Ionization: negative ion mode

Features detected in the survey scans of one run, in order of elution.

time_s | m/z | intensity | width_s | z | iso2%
648 | 117.929 | 2.1e1 | 10 | - | -
649 | 316.725 | 1.1e1 | 5 | - | -
649 | 100.931 | 2.0e1 | 11 | - | -
650 | 405.271 | 1.5e1 | 5 | - | -
650 | 187.872 | 5.1e0 | 5 | - | -
650 | 265.145 | 1.4e1 | 4 | - | -
650 | 114.936 | 1.0e1 | 7 | - | -
650 | 201.791 | 7.1e0 | 3 | - | -
651 | 118.924 | 5.6e0 | 6 | - | -
651 | 104.929 | 4.1e0 | 4 | - | -
651 | 168.836 | 4.2e1 | 15 | - | -
652 | 103.921 | 1.0e1 | 6 | - | -
652 | 187.976 | 6.1e0 | 7 | - | -
652 | 137.008 | 3.2e1 | 11 | - | -
652 | 125.872 | 3.2e1 | 8 | - | -
652 | 379.210 | 8.1e0 | 3 | - | -
652 | 169.893 | 4.1e0 | 4 | - | -
653 | 206.978 | 7.1e0 | 8 | - | -
654 | 199.807 | 3.6e1 | 5 | - | -
654 | 122.896 | 1.1e1 | 3 | - | -
654 | 297.734 | 1.1e1 | 3 | - | -
654 | 118.905 | 6.1e0 | 5 | - | -
655 | 418.971 | 1.4e1 | 3 | - | -
655 | 177.844 | 1.1e1 | 5 | - | -
655 | 178.979 | 7.1e0 | 5 | - | -
656 | 160.839 | 6.0e1 | 8 | - | -
656 | 129.871 | 5.1e0 | 4 | - | -
656 | 118.995 | 7.1e0 | 3 | - | -
657 | 176.827 | 1.2e1 | 6 | - | -
657 | 146.935 | 1.0e1 | 7 | - | -
657 | 114.939 | 1.1e1 | 6 | - | -
657 | 314.732 | 1.0e1 | 5 | - | -
658 | 485.293 | 1.4e1 | 4 | - | -
658 | 162.987 | 1.0e1 | 7 | - | -
659 | 117.925 | 2.2e1 | 4 | - | -
659 | 129.865 | 7.0e0 | 3 | - | -
659 | 137.008 | 3.8e1 | 10 | - | -
659 | 125.874 | 3.4e1 | 6 | - | -
660 | 162.839 | 5.9e1 | 31 | - | -
660 | 100.932 | 2.3e1 | 4 | - | -
660 | 118.928 | 9.3e0 | 5 | - | -
660 | 151.872 | 9.1e0 | 6 | - | -
660 | 122.888 | 4.5e0 | 4 | - | -
661 | 265.144 | 1.8e1 | 4 | - | -
661 | 177.840 | 6.4e0 | 3 | - | -
661 | 326.756 | 5.1e0 | 4 | - | -
661 | 174.877 | 5.1e0 | 3 | - | -
662 | 161.870 | 1.2e1 | 3 | - | -
662 | 117.929 | 2.0e1 | 11 | - | -
663 | 102.948 | 2.3e1 | 7 | - | -
663 | 159.871 | 1.3e1 | 3 | - | -
663 | 118.990 | 9.1e0 | 5 | - | -
663 | 206.825 | 6.7e0 | 4 | - | -
664 | 173.838 | 6.7e0 | 4 | - | -
665 | 162.976 | 1.0e1 | 5 | - | -
665 | 134.984 | 7.1e0 | 5 | - | -
665 | 163.866 | 1.1e1 | 4 | - | -
665 | 295.738 | 6.1e0 | 7 | - | -
666 | 168.835 | 4.6e1 | 8 | - | -
666 | 115.920 | 4.1e1 | 18 | - | -
666 | 122.894 | 6.1e0 | 4 | - | -
666 | 136.872 | 1.8e1 | 3 | - | -
667 | 176.831 | 1.6e1 | 7 | - | -
667 | 101.927 | 4.1e0 | 5 | - | -
667 | 143.864 | 1.2e1 | 5 | - | -
667 | 129.867 | 6.1e0 | 6 | - | -
667 | 134.993 | 6.1e0 | 3 | - | -
668 | 141.870 | 1.5e1 | 3 | - | -
668 | 102.951 | 1.5e1 | 7 | - | -
669 | 216.857 | 5.1e0 | 7 | - | -
670 | 136.870 | 2.1e1 | 4 | - | -
670 | 176.830 | 1.2e1 | 2 | - | -
670 | 118.996 | 8.2e0 | 4 | - | -
670 | 128.880 | 5.7e0 | 5 | - | -
671 | 115.919 | 3.8e1 | 4 | - | -
671 | 126.872 | 7.1e0 | 7 | - | -
671 | 208.833 | 5.1e0 | 4 | - | -
672 | 178.975 | 1.0e1 | 4 | - | -
672 | 114.933 | 8.1e0 | 5 | - | -
672 | 339.208 | 6.1e0 | 6 | - | -
672 | 126.878 | 5.2e0 | 6 | - | -
674 | 199.805 | 4.3e1 | 27 | - | -
675 | 102.947 | 1.5e1 | 15 | - | -
675 | 485.280 | 1.7e1 | 7 | 1 | -
675 | 206.828 | 1.0e1 | 5 | - | -
675 | 118.935 | 8.8e0 | 3 | - | -
676 | 100.930 | 1.7e1 | 6 | - | -
676 | 172.874 | 6.8e0 | 6 | - | -
676 | 118.991 | 6.1e0 | 5 | - | -
677 | 125.874 | 4.2e1 | 17 | - | -
678 | 174.828 | 3.3e1 | 35 | - | -
678 | 134.883 | 2.5e1 | 3 | - | -
678 | 405.262 | 1.4e1 | 6 | - | -
678 | 199.804 | 4.1e1 | 8 | - | -
678 | 297.154 | 1.4e1 | 3 | - | -
679 | 164.838 | 2.6e1 | 14 | - | -
679 | 141.866 | 1.7e1 | 3 | - | -
679 | 162.985 | 6.8e0 | 3 | - | -
680 | 138.870 | 1.0e1 | 5 | - | -
680 | 155.868 | 5.1e0 | 4 | - | -
681 | 168.836 | 5.3e1 | 28 | - | -
681 | 100.934 | 2.5e1 | 11 | - | -
681 | 183.009 | 1.3e1 | 9 | - | -
681 | 243.794 | 5.1e0 | 4 | - | -
681 | 178.869 | 5.1e0 | 5 | - | -
682 | 126.879 | 5.7e0 | 3 | - | -
683 | 162.979 | 8.5e0 | 4 | - | -
683 | 146.934 | 8.1e0 | 8 | - | -
683 | 114.937 | 1.3e1 | 8 | - | -
683 | 210.818 | 5.1e0 | 4 | - | -
684 | 158.844 | 5.1e0 | 5 | - | -
685 | 324.763 | 8.1e0 | 4 | - | -
686 | 125.875 | 3.9e1 | 4 | - | -
686 | 137.008 | 3.7e1 | 23 | - | -
686 | 134.891 | 2.7e1 | 4 | - | -
686 | 117.927 | 2.5e1 | 6 | - | -
686 | 485.287 | 1.5e1 | 4 | - | -
686 | 199.807 | 4.0e1 | 8 | - | -
686 | 164.831 | 1.7e1 | 7 | - | -
687 | 176.828 | 1.6e1 | 4 | - | -
687 | 146.948 | 8.1e0 | 5 | - | -
688 | 135.894 | 8.1e0 | 5 | - | -
688 | 102.910 | 6.8e0 | 4 | - | -
691 | 103.919 | 8.1e0 | 5 | - | -
692 | 168.838 | 4.3e1 | 5 | - | -
692 | 485.283 | 2.1e1 | 7 | - | -
692 | 136.894 | 2.0e1 | 5 | - | -
692 | 180.859 | 1.6e1 | 4 | - | -
692 | 295.740 | 6.1e0 | 5 | - | -
692 | 199.807 | 3.3e1 | 4 | - | -
692 | 127.873 | 2.2e1 | 3 | - | -
692 | 177.843 | 7.1e0 | 4 | - | -
692 | 129.863 | 6.1e0 | 3 | - | -
693 | 162.839 | 5.9e1 | 25 | - | -
693 | 117.930 | 2.5e1 | 5 | - | -
693 | 126.880 | 6.1e0 | 4 | - | -
693 | 263.165 | 5.6e0 | 5 | - | -
693 | 199.804 | 4.2e1 | 16 | - | -
693 | 178.973 | 6.7e0 | 5 | - | -
694 | 103.915 | 6.1e0 | 5 | - | -
694 | 114.932 | 4.5e0 | 4 | - | -
695 | 143.860 | 1.3e1 | 4 | - | -
695 | 277.145 | 1.1e1 | 3 | - | -
695 | 163.845 | 8.1e0 | 8 | - | -
696 | 297.149 | 1.2e1 | 7 | - | -
696 | 157.864 | 1.0e1 | 7 | - | -
696 | 316.727 | 1.4e1 | 3 | - | -
696 | 199.851 | 9.1e0 | 5 | - | -
698 | 137.008 | 3.6e1 | 14 | - | -
698 | 134.893 | 3.0e1 | 6 | - | -
698 | 129.872 | 5.5e0 | 6 | - | -
698 | 219.839 | 4.9e0 | 3 | - | -
699 | 485.287 | 1.5e1 | 3 | - | -
699 | 162.981 | 7.1e0 | 8 | - | -
699 | 125.930 | 5.1e0 | 4 | - | -
699 | 114.933 | 1.3e1 | 12 | - | -
700 | 134.888 | 4.7e1 | 6 | - | -
700 | 241.798 | 1.2e1 | 4 | - | -
700 | 153.866 | 9.1e0 | 6 | - | -
700 | 100.929 | 2.2e1 | 22 | - | -
700 | 318.713 | 9.8e0 | 5 | - | -
700 | 178.984 | 6.9e0 | 2 | - | -
701 | 174.830 | 3.4e1 | 7 | - | -
701 | 103.922 | 9.1e0 | 6 | - | -
701 | 168.840 | 5.7e1 | 5 | - | -
701 | 117.927 | 2.2e1 | 11 | - | -
701 | 103.917 | 9.1e0 | 6 | - | -
702 | 190.840 | 6.6e0 | 5 | - | -
703 | 266.150 | 1.8e1 | 3 | - | -
703 | 128.874 | 6.0e0 | 5 | - | -
703 | 153.875 | 5.1e0 | 4 | - | -
704 | 161.868 | 1.3e1 | 7 | - | -
704 | 134.987 | 7.3e0 | 5 | - | -
705 | 138.869 | 2.0e1 | 4 | - | -
705 | 486.276 | 5.1e0 | 3 | - | -
706 | 164.835 | 1.6e1 | 7 | - | -
706 | 263.167 | 5.1e0 | 5 | - | -
706 | 173.865 | 5.1e0 | 4 | - | -
706 | 118.933 | 7.1e0 | 5 | - | -
707 | 100.933 | 2.3e1 | 8 | - | -
707 | 112.984 | 1.0e1 | 10 | - | -
707 | 177.842 | 9.1e0 | 3 | - | -
707 | 135.906 | 7.9e0 | 5 | - | -
708 | 176.831 | 9.7e0 | 5 | - | -
708 | 178.972 | 9.1e0 | 5 | - | -
708 | 195.810 | 6.0e1 | 13 | - | -
708 | 485.281 | 2.5e1 | 3 | - | -
708 | 127.871 | 2.4e1 | 26 | - | -
708 | 102.948 | 1.7e1 | 8 | - | -
708 | 155.863 | 6.1e0 | 6 | - | -
708 | 287.791 | 5.1e0 | 5 | - | -
709 | 168.837 | 5.3e1 | 11 | - | -
709 | 182.865 | 7.1e0 | 4 | - | -
711 | 102.910 | 5.1e0 | 4 | - | -
711 | 199.808 | 3.7e1 | 4 | - | -
712 | 117.924 | 1.6e1 | 3 | - | -
713 | 122.894 | 5.9e0 | 5 | - | -
713 | 114.939 | 1.2e1 | 5 | - | -
713 | 180.862 | 1.1e1 | 8 | - | -
713 | 179.841 | 8.1e0 | 3 | - | -
713 | 178.866 | 7.1e0 | 4 | - | -
714 | 265.151 | 2.7e1 | 6 | - | -
714 | 140.872 | 9.1e0 | 5 | - | -
714 | 322.726 | 5.1e0 | 6 | - | -
714 | 137.009 | 3.2e1 | 11 | - | -
714 | 311.172 | 9.1e0 | 5 | - | -
714 | 486.267 | 7.1e0 | 6 | - | -
714 | 134.988 | 6.1e0 | 5 | - | -
715 | 182.861 | 1.4e1 | 2 | - | -
715 | 208.824 | 6.1e0 | 3 | - | -
716 | 316.728 | 1.1e1 | 6 | - | -
716 | 129.867 | 7.8e0 | 9 | - | -
717 | 135.902 | 8.1e0 | 4 | - | -
717 | 199.804 | 3.7e1 | 14 | - | -
717 | 485.283 | 2.2e1 | 7 | - | -
717 | 405.268 | 2.1e1 | 3 | - | -
718 | 138.867 | 1.4e1 | 5 | - | -
718 | 162.839 | 5.3e1 | 12 | - | -
719 | 168.836 | 5.3e1 | 9 | - | -
719 | 164.836 | 2.1e1 | 5 | - | -
719 | 179.848 | 5.1e0 | 6 | - | -
720 | 117.928 | 2.5e1 | 13 | - | -
720 | 195.811 | 5.7e1 | 24 | - | -
720 | 143.867 | 1.1e1 | 7 | - | -
720 | 182.859 | 9.1e0 | 4 | - | -
721 | 100.930 | 2.9e1 | 6 | - | -
721 | 138.868 | 1.8e1 | 3 | - | -
722 | 102.948 | 1.4e1 | 6 | - | -
722 | 178.867 | 1.3e1 | 5 | - | -
722 | 118.930 | 6.1e0 | 5 | - | -
723 | 405.264 | 1.9e1 | 4 | - | -
723 | 297.739 | 9.1e0 | 5 | - | -
724 | 182.867 | 1.0e1 | 3 | - | -
724 | 159.867 | 9.8e0 | 5 | - | -
725 | 114.939 | 9.0e0 | 7 | - | -
725 | 103.918 | 8.1e0 | 6 | - | -
725 | 314.728 | 8.0e0 | 5 | - | -
726 | 151.872 | 7.1e0 | 5 | - | -
726 | 102.909 | 5.2e0 | 3 | - | -
727 | 125.874 | 3.2e1 | 11 | - | -
727 | 405.277 | 1.6e1 | 5 | - | -
727 | 134.986 | 5.1e0 | 3 | - | -
728 | 485.280 | 2.5e1 | 4 | - | -
728 | 141.867 | 1.6e1 | 5 | - | -
729 | 405.261 | 2.7e1 | 10 | - | -
729 | 182.859 | 9.1e0 | 4 | - | -
729 | 183.009 | 7.1e0 | 5 | - | -
729 | 316.730 | 1.0e1 | 3 | - | -
729 | 465.292 | 9.1e0 | 4 | - | -
729 | 100.916 | 8.6e0 | 5 | - | -
729 | 122.902 | 4.1e0 | 6 | - | -
730 | 199.809 | 3.8e1 | 4 | - | -
731 | 160.840 | 5.3e1 | 4 | - | -
731 | 102.950 | 9.4e0 | 2 | - | -
731 | 114.928 | 7.8e0 | 5 | - | -
731 | 129.871 | 7.1e0 | 4 | - | -
732 | 136.871 | 2.6e1 | 5 | - | -
732 | 112.984 | 1.0e1 | 3 | - | -
732 | 309.172 | 5.1e0 | 4 | - | -
732 | 159.876 | 8.1e0 | 5 | - | -
732 | 153.871 | 8.1e0 | 7 | - | -
732 | 179.849 | 8.0e0 | 4 | - | -
732 | 279.159 | 7.2e0 | 4 | - | -
733 | 164.839 | 2.2e1 | 2 | - | -
733 | 178.978 | 7.8e0 | 7 | - | -
733 | 326.748 | 7.0e0 | 3 | - | -
733 | 485.285 | 3.9e1 | 7 | - | -
733 | 138.872 | 2.3e1 | 12 | - | -
733 | 314.735 | 1.1e1 | 6 | - | -
733 | 141.871 | 8.1e0 | 4 | - | -
734 | 174.828 | 4.2e1 | 29 | - | -
734 | 137.007 | 3.3e1 | 16 | - | -
734 | 138.867 | 1.5e1 | 7 | - | -
734 | 146.930 | 6.1e0 | 6 | - | -
734 | 155.861 | 5.1e0 | 8 | - | -
735 | 160.843 | 4.9e1 | 12 | - | -
735 | 118.923 | 5.1e0 | 4 | - | -
735 | 176.828 | 1.8e1 | 6 | - | -
736 | 117.927 | 1.9e1 | 9 | - | -
736 | 176.834 | 1.5e1 | 7 | - | -
736 | 183.018 | 8.1e0 | 6 | - | -
737 | 100.932 | 2.8e1 | 14 | - | -
737 | 112.981 | 1.0e1 | 6 | - | -
737 | 103.920 | 7.1e0 | 9 | - | -
737 | 125.929 | 7.1e0 | 4 | - | -
737 | 125.873 | 2.1e1 | 4 | - | -
737 | 161.866 | 1.1e1 | 3 | - | -
738 | 174.832 | 3.3e1 | 7 | - | -
739 | 199.806 | 3.8e1 | 18 | - | -
740 | 177.852 | 8.1e0 | 3 | - | -
741 | 195.814 | 5.2e1 | 3 | - | -
741 | 118.990 | 7.1e0 | 7 | - | -
741 | 320.731 | 6.1e0 | 4 | - | -
742 | 136.875 | 3.1e1 | 6 | - | -
742 | 171.832 | 6.1e0 | 3 | - | -
743 | 195.811 | 4.8e1 | 9 | - | -
743 | 136.879 | 3.7e1 | 4 | - | -
743 | 145.931 | 5.1e0 | 8 | - | -
743 | 137.009 | 3.4e1 | 9 | - | -
743 | 178.980 | 7.1e0 | 4 | - | -
744 | 160.841 | 4.8e1 | 6 | - | -
744 | 137.012 | 2.8e1 | 5 | - | -
744 | 314.728 | 8.1e0 | 6 | - | -
745 | 168.833 | 5.4e1 | 5 | - | -
745 | 326.752 | 5.1e0 | 6 | - | -
746 | 485.284 | 4.6e1 | 9 | - | -
746 | 311.169 | 2.8e1 | 6 | - | -
746 | 101.935 | 7.1e0 | 6 | - | -
747 | 127.868 | 2.5e1 | 3 | - | -
747 | 114.932 | 1.0e1 | 3 | - | -
747 | 486.272 | 2.4e1 | 3 | - | -
747 | 102.947 | 1.3e1 | 5 | - | -
748 | 134.892 | 4.1e1 | 9 | - | -
748 | 206.970 | 1.0e1 | 13 | - | -
748 | 179.838 | 5.1e0 | 4 | - | -
749 | 183.017 | 1.3e1 | 4 | - | -
749 | 406.280 | 7.1e0 | 4 | - | -
749 | 102.910 | 7.1e0 | 4 | - | -
750 | 137.007 | 2.7e1 | 7 | - | -
750 | 127.875 | 1.8e1 | 5 | - | -
750 | 182.862 | 8.1e0 | 8 | - | -
750 | 117.926 | 2.2e1 | 10 | - | -
750 | 164.839 | 2.0e1 | 9 | - | -
750 | 135.899 | 9.1e0 | 3 | - | -
751 | 162.839 | 4.8e1 | 15 | - | -
751 | 136.872 | 3.1e1 | 10 | - | -
751 | 118.899 | 7.8e0 | 4 | - | -
751 | 201.809 | 7.1e0 | 4 | - | -
752 | 314.727 | 1.1e1 | 2 | - | -
752 | 127.869 | 2.1e1 | 4 | - | -
752 | 637.124 | 6.1e0 | 7 | - | -
755 | 309.168 | 9.1e0 | 3 | - | -
755 | 318.721 | 1.1e1 | 4 | - | -
755 | 208.833 | 7.5e0 | 4 | - | -
757 | 162.985 | 9.1e0 | 8 | - | -
758 | 195.809 | 4.6e1 | 4 | - | -
758 | 178.976 | 1.1e1 | 6 | - | -
758 | 112.982 | 8.3e0 | 8 | - | -
758 | 163.869 | 6.8e0 | 3 | - | -
759 | 138.872 | 2.0e1 | 8 | - | -
759 | 321.198 | 5.1e0 | 5 | - | -
760 | 115.921 | 5.4e1 | 14 | - | -
760 | 206.830 | 1.1e1 | 3 | - | -
760 | 135.898 | 9.1e0 | 5 | - | -
760 | 311.172 | 3.1e1 | 8 | - | -
760 | 127.874 | 2.1e1 | 9 | - | -
760 | 318.727 | 1.7e1 | 7 | - | -
760 | 102.945 | 1.5e1 | 6 | - | -
760 | 141.868 | 1.3e1 | 8 | - | -
761 | 249.149 | 8.1e0 | 7 | - | -
763 | 180.862 | 1.4e1 | 7 | - | -
763 | 134.886 | 4.8e1 | 6 | - | -
763 | 137.008 | 3.2e1 | 12 | - | -
764 | 199.804 | 3.5e1 | 15 | - | -
764 | 117.928 | 2.0e1 | 19 | - | -
764 | 176.828 | 1.4e1 | 4 | - | -
764 | 206.977 | 8.1e0 | 4 | - | -
764 | 118.991 | 7.1e0 | 4 | - | -
764 | 135.896 | 7.1e0 | 4 | - | -
764 | 137.877 | 6.1e0 | 6 | - | -
764 | 145.935 | 6.1e0 | 4 | - | -
765 | 195.813 | 5.6e1 | 23 | - | -
765 | 103.917 | 6.1e0 | 8 | - | -
765 | 328.747 | 5.1e0 | 3 | - | -
766 | 117.930 | 2.0e1 | 6 | - | -
766 | 339.200 | 1.1e1 | 5 | - | -
766 | 162.839 | 5.2e1 | 16 | - | -
766 | 173.837 | 6.3e0 | 4 | - | -
767 | 162.837 | 4.0e1 | 8 | - | -
767 | 176.830 | 1.3e1 | 7 | - | -
767 | 104.909 | 6.1e0 | 4 | - | -
768 | 405.263 | 2.9e1 | 2 | - | -
768 | 125.876 | 2.0e1 | 5 | - | -
769 | 164.839 | 1.0e1 | 4 | - | -
770 | 141.868 | 1.0e1 | 6 | - | -
770 | 311.173 | 3.3e1 | 4 | - | -
771 | 137.007 | 2.8e1 | 4 | - | -
771 | 114.932 | 1.1e1 | 5 | - | -
771 | 134.992 | 4.8e0 | 5 | - | -
771 | 134.894 | 3.5e1 | 3 | - | -
771 | 293.176 | 8.1e0 | 5 | - | -
771 | 101.926 | 4.1e0 | 3 | - | -
772 | 113.928 | 7.1e0 | 4 | - | -
772 | 162.985 | 5.1e0 | 4 | - | -
772 | 216.813 | 6.5e0 | 4 | - | -
773 | 146.935 | 5.1e0 | 6 | - | -
773 | 174.831 | 4.5e1 | 3 | - | -
773 | 162.842 | 4.1e1 | 5 | - | -
773 | 125.877 | 2.0e1 | 14 | - | -
773 | 314.730 | 1.1e1 | 6 | - | -
774 | 137.011 | 3.1e1 | 9 | - | -
774 | 140.865 | 1.3e1 | 3 | - | -
775 | 279.163 | 1.7e1 | 4 | - | -
775 | 466.338 | 6.1e0 | 4 | - | -
775 | 100.934 | 2.9e1 | 8 | - | -
775 | 114.936 | 1.2e1 | 5 | - | -
775 | 141.868 | 8.1e0 | 3 | - | -
775 | 713.183 | 8.1e0 | 5 | - | -
775 | 306.700 | 7.1e0 | 4 | - | -
775 | 126.878 | 6.1e0 | 4 | - | -
